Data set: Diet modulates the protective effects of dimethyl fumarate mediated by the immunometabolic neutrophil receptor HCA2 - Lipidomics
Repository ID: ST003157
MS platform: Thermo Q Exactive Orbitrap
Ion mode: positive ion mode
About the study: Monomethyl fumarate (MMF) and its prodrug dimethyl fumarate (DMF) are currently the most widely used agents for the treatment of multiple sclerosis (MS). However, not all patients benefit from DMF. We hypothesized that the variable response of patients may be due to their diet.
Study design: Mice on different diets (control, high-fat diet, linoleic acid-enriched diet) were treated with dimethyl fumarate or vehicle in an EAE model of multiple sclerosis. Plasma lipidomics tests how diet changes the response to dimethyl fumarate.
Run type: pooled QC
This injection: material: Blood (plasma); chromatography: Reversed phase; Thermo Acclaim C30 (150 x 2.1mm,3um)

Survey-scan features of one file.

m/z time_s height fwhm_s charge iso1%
729.9289 72 8.8e6 9 - -
773.9551 72 7.8e6 13 - -
870.5203 72 7.7e6 9 - -
795.9678 72 6.1e6 12 - -
892.5331 72 5.6e6 15 - -
1062.6181 72 4.9e6 19 - -
522.3154 72 4.4e6 6 - -
824.4785 72 3.7e6 16 - -
1194.6964 72 3.5e6 13 - -
707.9152 72 3.2e6 15 - -
915.0489 72 2.6e6 7 - -
696.8950 74 9.0e6 11 2 89
481.2585 74 7.7e6 11 - -
558.6593 74 7.5e6 8 3 64
660.8558 74 7.1e6 7 2 65
529.6430 74 6.7e6 8 - -
578.6591 74 6.3e6 12 - -
525.2845 74 6.2e6 8 - -
543.9841 74 6.2e6 8 3 158
437.2323 74 5.6e6 13 - -
549.3090 74 5.2e6 9 3 77
573.3350 74 5.0e6 11 - -
569.3101 74 4.6e6 11 - -
638.8428 74 4.4e6 15 2 113
1150.6714 74 4.0e6 16 - -
588.0100 74 3.4e6 11 3 152
608.0098 74 2.9e6 12 - -
574.0032 74 2.5e6 13 - -
651.8958 74 2.5e6 16 - -
671.3198 75 8.2e6 8 - -
652.8687 75 7.6e6 9 2 78
850.9848 75 6.6e6 8 2 90
630.8563 75 6.5e6 9 - -
589.3083 75 6.3e6 9 - -
1111.5983 75 6.2e6 11 - -
732.4080 75 5.7e6 20 - -
608.8427 75 4.5e6 12 2 94
617.3611 75 3.2e6 12 - -
740.3960 75 2.5e6 13 - -
497.2325 75 2.0e6 12 - -
1331.7294 77 9.3e6 12 - -
1155.6252 77 9.1e6 12 - -
1243.6773 77 9.0e6 11 1 64
1215.6257 77 8.7e6 8 1 57
972.0169 77 8.3e6 8 - -
611.3198 77 8.3e6 12 2 65
649.3069 77 8.0e6 6 - -
1479.7800 77 7.6e6 8 - -
828.9724 77 7.5e6 13 2 79
1375.7558 77 7.4e6 6 1 78
682.8687 77 7.3e6 12 2 80
920.0031 77 6.9e6 11 - -
1463.8090 77 6.7e6 11 1 78
1523.8083 77 6.5e6 9 1 101
836.9595 77 6.4e6 12 2 68
1067.5728 77 5.7e6 8 - -
1171.5998 77 5.3e6 11 - -
1567.8324 77 5.3e6 6 - -
993.5276 77 5.0e6 11 2 123
873.5006 77 4.9e6 13 - -
1507.8307 77 4.6e6 11 1 109
1551.8528 77 4.5e6 11 - -
1437.7586 77 4.4e6 11 - -
785.4100 77 4.1e6 12 - -
669.3048 77 3.8e6 9 - -
1595.8874 77 3.3e6 16 - -
697.3585 77 3.1e6 15 - -
1419.7811 79 7.1e6 12 1 80
514.6337 79 4.6e6 19 - -
305.1542 79 4.0e6 9 - -
859.4733 79 3.8e6 13 - -
393.2060 79 3.1e6 11 - -
902.9989 79 3.1e6 15 - -
736.4269 79 2.7e6 16 - -
513.3165 84 4.2e6 8 - -
480.2743 87 2.0e6 8 - -
462.2636 87 2.0e6 8 - -
533.3219 87 1.8e6 8 - -
515.1559 87 1.0e6 8 - -
498.2849 87 1.0e6 10 - -
331.0423 90 2.4e6 13 - -
302.0173 90 2.2e6 19 - -
346.0069 90 2.1e6 20 - -
315.0775 90 1.9e6 26 - -
471.1847 90 1.6e6 7 1 35
293.0957 90 1.6e6 18 - -
467.2695 90 1.3e6 13 - -
299.0541 90 2.8e5 19 - -
427.2635 92 5.8e6 16 1 24
504.1683 92 4.1e6 11 1 35
443.2373 92 1.6e6 11 - -
842.5332 92 5.5e5 8 - -
497.1460 92 4.2e5 8 - -
349.0152 92 3.3e5 18 - -
412.2431 92 2.7e5 8 - -
372.0686 92 1.5e5 16 - -
490.1935 94 1.8e6 10 1 24
321.2400 94 1.4e6 10 - -
279.0916 94 8.1e5 10 - -
464.2798 94 6.1e5 15 1 28
295.2247 94 4.7e5 15 - -
361.2325 94 3.8e5 5 - -
536.3313 94 3.6e5 20 - -
698.0250 94 2.8e5 26 - -
763.9735 94 2.7e5 15 - -
456.3286 94 2.5e5 11 - -
776.4948 94 2.3e5 15 - -
425.1329 94 2.2e5 10 - -
623.1309 94 2.1e5 15 - -
501.2859 96 2.8e6 10 1 35
353.2272 96 1.8e6 16 1 19
512.3312 96 1.6e6 10 1 26
289.1049 96 1.4e6 9 1 15
389.1542 96 1.3e6 12 - -
335.1464 96 7.7e5 10 1 19
405.1282 96 6.0e5 9 - -
369.2010 96 5.1e5 15 1 20
302.1476 96 4.8e5 9 - -
534.3137 96 4.3e5 11 - -
871.3357 96 3.2e5 9 - -
500.3007 96 3.0e5 7 - -
482.2901 96 2.9e5 7 - -
531.1260 96 2.6e5 8 - -
552.3255 96 2.6e5 11 - -
587.1512 96 2.5e5 11 - -
316.0810 96 2.5e5 18 - -
256.2979 96 2.3e5 28 - -
689.0794 96 2.2e5 12 - -
363.1775 96 2.1e5 11 - -
350.1474 96 2.1e5 7 - -
533.1229 96 2.1e5 10 - -
607.1187 96 1.9e5 11 - -
320.1469 96 1.8e5 7 - -
439.2747 97 2.2e6 12 - -
589.1485 97 3.7e5 9 - -
726.0232 97 3.4e5 18 1 41
720.0086 97 3.2e5 26 1 40
605.1223 97 3.1e5 9 - -
667.0948 97 2.5e5 11 - -
359.0410 97 2.2e5 20 - -
771.4810 97 2.1e5 14 1 71
620.1695 97 2.0e5 12 - -
618.1723 97 1.9e5 8 - -
582.1960 100 1.7e6 11 1 22
471.2643 100 3.4e5 7 - -
264.1939 100 3.3e5 9 - -
301.0959 100 3.3e5 7 - -
368.2769 100 2.7e5 10 - -
333.1648 100 2.7e5 10 - -
772.9261 100 2.3e5 26 - -
349.1388 100 2.0e5 10 - -
769.4442 100 1.7e5 15 - -
316.1633 102 5.0e5 9 - -
704.0415 102 4.5e5 18 - -
586.1898 102 4.3e5 12 1 27
538.3470 102 4.1e5 13 1 45
303.1206 102 2.8e5 11 - -
419.2378 102 2.6e5 7 - -
415.2087 102 2.1e5 8 - -
453.1642 102 2.0e5 8 - -
739.3398 102 1.9e5 8 - -
435.2115 102 1.9e5 10 - -
875.8790 102 1.8e5 12 - -
944.6029 102 1.6e5 20 - -
425.2270 103 8.5e5 12 1 20
560.3307 103 3.5e5 26 1 28
741.9908 103 3.3e5 20 - -
542.3198 103 2.1e5 12 - -
543.3248 103 2.0e5 10 - -
833.5274 103 1.7e5 15 2 70
697.4438 103 1.6e5 17 - -
344.2771 105 1.4e6 12 1 21
343.2931 105 3.5e5 8 - -
761.3227 105 2.7e5 14 - -
411.2687 105 2.0e5 19 - -
877.5545 105 1.9e5 19 2 68
1027.0612 105 1.7e5 10 - -
409.2532 106 1.5e6 12 1 24
379.1279 106 6.7e5 12 1 26
358.1987 106 5.4e5 10 - -
753.4718 106 4.7e5 21 1 55
513.2750 106 2.7e5 8 - -
365.2747 106 1.9e5 8 - -
665.4304 107 1.9e5 17 - -
462.2558 109 2.4e6 10 1 20
676.1953 109 9.0e5 11 1 28
478.2298 109 7.2e5 11 1 24
674.1983 109 6.8e5 11 1 35
422.2637 109 4.3e5 10 1 35
756.9523 109 3.5e5 46 - -
355.2602 109 2.2e5 10 - -
403.1828 109 2.1e5 10 - -
856.0420 109 1.7e5 17 - -
540.3625 110 3.9e5 11 1 34
878.5625 110 2.3e5 17 - -
807.2554 110 1.6e5 10 - -
679.4348 111 2.7e5 36 - -
337.2323 111 2.3e5 12 1 18
856.5497 113 2.6e5 15 2 65
370.2924 114 6.2e5 12 1 23
466.2895 114 4.3e5 12 1 21
534.3153 114 2.5e5 12 1 27
757.9587 114 2.0e5 43 - -
713.9957 114 1.9e5 30 - -
835.0379 114 1.8e5 15 - -
668.9994 114 1.8e5 46 - -
734.9708 116 3.1e5 44 1 69
335.2167 117 1.8e6 11 1 18
351.1906 117 6.7e5 11 1 19
768.1974 117 3.3e5 12 1 29
413.2844 117 2.6e5 11 1 23
277.2143 117 2.4e5 11 - -
415.2020 117 2.3e5 9 - -
396.3080 117 2.2e5 11 1 33
766.2007 117 2.0e5 9 1 34
439.2747 119 2.1e6 9 - -
712.9892 122 2.2e5 43 - -
478.3186 125 2.0e6 14 1 38
264.2303 126 1.6e5 8 - -
305.2453 127 5.0e5 10 1 19
536.3314 127 2.5e5 13 - -
566.3210 129 1.1e6 10 1 33
492.3060 129 6.1e5 21 - -
588.3023 129 1.8e5 10 - -
455.2698 130 6.2e6 9 1 32
394.3290 130 7.2e5 12 1 34
347.0151 130 3.2e5 36 - -
368.9968 130 1.6e5 29 - -
542.3209 132 7.6e6 11 1 30
372.3083 132 1.7e6 11 1 24
564.3027 132 1.2e6 11 1 32
505.2296 132 2.6e5 12 1 42
580.2764 132 2.3e5 12 1 41
514.2886 132 2.3e5 17 - -
393.3061 132 2.0e5 6 - -
371.3242 133 2.2e5 13 - -
493.3089 133 2.2e5 20 - -
925.3239 133 1.6e5 9 - -
679.7717 133 1.6e5 9 - -
879.0647 135 2.4e5 10 - -
383.2013 137 4.7e5 10 1 19
903.3096 137 3.6e5 10 - -
875.5449 137 2.9e5 9 - -
904.8957 137 2.6e5 9 - -
835.0381 137 2.3e5 9 - -
919.5715 137 2.1e5 10 - -
399.1751 137 2.1e5 7 - -
813.3058 137 2.0e5 7 - -
480.3054 137 1.6e5 9 - -
490.2874 139 8.9e6 11 1 23
540.3028 139 3.5e6 12 1 33
450.2950 139 2.3e6 11 1 26
431.2141 139 2.1e6 11 1 28
506.2613 139 1.5e6 11 1 24
739.4925 139 1.1e6 15 1 49
481.2295 139 1.1e6 12 1 25
500.3102 139 7.6e5 12 1 31
471.2643 139 7.4e5 10 1 30
556.2766 139 7.4e5 14 - -
835.2866 139 6.2e5 9 1 45
935.6063 139 5.5e5 7 - -
506.3209 139 5.1e5 11 - -
1007.6034 139 5.0e5 11 - -
857.2696 139 4.3e5 7 - -
985.6165 139 3.0e5 7 - -
841.1965 139 2.6e5 11 - -
558.2747 139 2.4e5 9 - -
869.2813 139 2.2e5 7 - -
837.5199 139 2.0e5 11 - -
416.3347 139 2.0e5 7 - -
880.5408 139 1.9e5 14 - -
689.6842 139 1.6e5 7 - -
957.5878 140 1.1e6 10 - -
398.3238 140 9.0e5 10 1 37
621.2999 140 4.7e5 9 1 53
643.2816 140 3.6e5 11 - -
902.5519 140 3.4e5 10 - -
755.4675 140 2.6e5 12 - -
361.2711 140 2.1e5 12 - -
603.2890 142 5.1e5 10 - -
606.2916 144 3.0e6 8 - -
457.2295 144 2.7e6 11 1 20
1011.6321 144 1.3e6 8 - -
1057.6150 144 1.1e6 7 - -
1033.6166 144 9.3e5 5 - -
983.6021 144 9.2e5 9 - -
583.2948 144 6.4e5 9 - -
861.3017 144 6.1e5 5 - -
777.7352 144 5.9e5 7 - -
942.9179 144 4.5e5 9 - -
914.2383 144 3.8e5 9 - -
700.9416 144 3.4e5 14 - -
1083.6334 146 3.6e6 9 - -
531.2450 146 3.3e6 11 - -
476.3104 146 3.1e6 11 1 32
532.2770 146 1.6e6 8 1 22
1009.6152 146 1.6e6 6 - -
534.3130 146 5.5e5 8 - -
744.7159 146 3.6e5 9 - -
1035.6322 148 5.5e6 11 1 67
1133.6472 148 5.5e6 11 1 60
1059.6309 148 4.9e6 11 1 71
1135.6609 148 3.8e6 9 1 49
550.3251 148 3.5e6 11 1 33
988.6379 148 1.6e6 11 - -
869.8775 148 1.2e6 9 - -
512.3314 151 5.7e6 10 - -
507.2450 151 4.9e6 13 - -
582.2916 151 2.5e6 14 - -
1101.6189 154 2.3e6 18 - -
1103.6234 154 1.2e6 22 - -
865.3361 157 1.4e6 17 - -
925.8258 157 1.3e6 30 - -
1604.9777 159 7.0e6 12 1 75
1333.8147 159 2.4e6 10 - -
559.2954 159 1.5e6 25 - -
560.2943 159 1.3e6 20 - -
766.4794 159 1.0e6 28 - -
1580.9763 161 7.8e6 12 1 97
520.2958 161 7.3e6 14 - -
1077.6215 161 5.5e6 9 1 104
1001.6508 161 4.5e6 9 - -
1062.1520 161 3.7e6 9 1 52
478.2897 163 4.8e6 11 - -
298.3443 163 1.8e6 8 - -
883.8829 163 1.4e6 22 - -
558.2919 166 5.4e6 26 - -
399.2070 166 2.0e6 9 - -
887.3179 166 1.5e6 9 - -
789.4962 166 1.3e6 16 - -
536.2946 166 1.0e6 10 - -
702.2002 168 6.5e5 13 - -
767.2329 170 1.9e6 22 - -
701.4448 170 1.4e6 17 - -
745.7214 170 1.4e6 16 - -
777.9868 170 8.2e5 13 - -
718.4642 170 8.0e5 11 - -
530.3177 170 7.8e5 10 - -
833.2705 170 7.7e5 16 - -
508.3361 172 8.7e6 13 1 28
1037.6469 172 8.3e6 9 1 49
679.4319 172 1.6e6 10 - -
782.4946 172 1.3e6 19 - -
800.2528 172 1.1e6 16 - -
1002.2899 172 1.1e6 13 - -
688.4426 172 1.1e6 16 3 132
833.5229 172 9.7e5 9 - -
717.7934 172 9.3e5 13 - -
703.4531 172 8.9e5 11 - -
778.9926 172 8.5e5 16 - -
964.2670 172 7.7e5 10 - -
837.5210 172 7.3e5 11 - -
993.2814 172 6.7e5 11 - -
657.1678 172 6.5e5 11 - -
913.9048 174 3.7e6 26 3 165
400.3390 174 3.3e6 12 1 22
756.4765 174 2.7e6 14 - -
1091.6937 174 1.8e6 12 1 46
1113.6759 174 1.8e6 14 1 62
1115.6940 174 1.8e6 9 - -
673.7672 174 1.4e6 14 3 95
1137.6787 174 1.4e6 9 1 74
973.9446 174 1.3e6 16 - -
800.0030 174 1.2e6 14 1 57
1025.6469 174 1.2e6 10 - -
822.2641 174 1.1e6 11 - -
876.2163 174 1.1e6 11 - -
957.6087 174 1.0e6 11 2 113
890.5575 174 1.0e6 11 3 80
645.0862 174 9.3e5 9 - -
811.0072 174 9.2e5 9 - -
832.1912 174 8.0e5 11 - -
980.1234 174 7.9e5 9 - -
767.1507 174 7.8e5 13 - -
732.4693 174 6.2e5 13 3 139
791.1621 174 5.6e5 9 - -
943.2553 176 3.6e6 21 3 113
973.2742 176 2.5e6 21 1 37
701.1937 176 2.4e6 18 - -
528.3407 176 2.4e6 12 1 30
756.2262 176 2.4e6 23 2 83
766.9821 176 2.2e6 12 - -
734.4635 176 2.2e6 16 - -
778.2397 176 2.1e6 22 2 56
533.2595 176 2.0e6 9 - -
744.9686 176 1.9e6 22 2 94
973.6085 176 1.7e6 14 1 35
789.2452 176 1.5e6 16 - -
987.2800 176 1.2e6 14 3 182
552.3406 176 1.1e6 10 - -
510.2637 176 1.0e6 9 - -
1016.9650 176 9.9e5 14 - -
894.2215 176 9.7e5 13 - -
608.3066 176 9.0e5 9 - -
1017.3007 176 9.0e5 13 - -
885.2979 176 7.7e5 12 - -
988.9579 176 6.7e5 11 3 101
846.5306 176 6.6e5 13 - -
844.2781 176 5.6e5 11 - -
899.2296 179 5.7e6 21 3 106
